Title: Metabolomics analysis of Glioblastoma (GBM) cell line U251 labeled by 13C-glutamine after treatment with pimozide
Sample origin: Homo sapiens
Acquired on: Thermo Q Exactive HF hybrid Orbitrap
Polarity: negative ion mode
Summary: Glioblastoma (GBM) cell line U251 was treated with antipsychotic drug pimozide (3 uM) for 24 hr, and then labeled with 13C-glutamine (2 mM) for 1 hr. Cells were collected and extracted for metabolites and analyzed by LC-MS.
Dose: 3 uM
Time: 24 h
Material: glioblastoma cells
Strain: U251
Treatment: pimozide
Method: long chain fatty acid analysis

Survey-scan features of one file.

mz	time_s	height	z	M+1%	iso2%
376.263	789	1.8e5	1	30	-
647.321	789	1.7e5	1	14	-
356.130	789	1.5e5	1	20	-
414.268	789	1.4e5	1	40	-
377.193	789	1.3e5	-	-	-
479.277	789	1.3e5	-	-	-
391.207	789	1.2e5	-	-	-
444.275	789	1.2e5	-	-	-
568.495	789	1.1e5	-	-	-
476.279	789	9.8e4	-	-	-
245.103	789	9.4e4	-	-	-
510.390	789	8.9e4	-	-	-
461.291	789	7.1e5	1	35	-
233.222	789	3.7e5	-	-	-
629.480	789	2.5e5	1	43	-
437.245	789	1.7e5	1	17	37
311.169	789	1.3e5	-	-	-
286.247	789	1.2e5	-	-	-
235.229	789	9.6e4	-	-	-
490.294	789	3.2e5	-	-	-
588.370	789	9.4e4	-	-	-
557.336	789	1.1e5	-	-	-
478.396	789	9.2e4	-	-	-
425.328	789	2.2e5	-	-	-
274.211	789	1.2e5	-	-	-
381.232	789	1.1e5	-	-	-
505.295	790	1.1e5	-	-	-
552.321	790	1.9e5	-	-	-
430.299	790	1.0e5	-	-	-
432.313	790	1.1e5	-	-	-
709.452	790	2.4e5	-	-	-
523.301	790	1.2e5	-	-	-
571.350	790	9.1e4	-	-	-
418.297	790	1.4e5	-	-	-
501.393	790	1.2e5	-	-	-
491.297	790	1.0e5	-	-	-
581.479	790	9.3e4	-	-	-
419.338	790	9.5e4	-	-	-
405.323	791	1.1e5	-	-	-
535.400	791	1.1e5	-	-	-
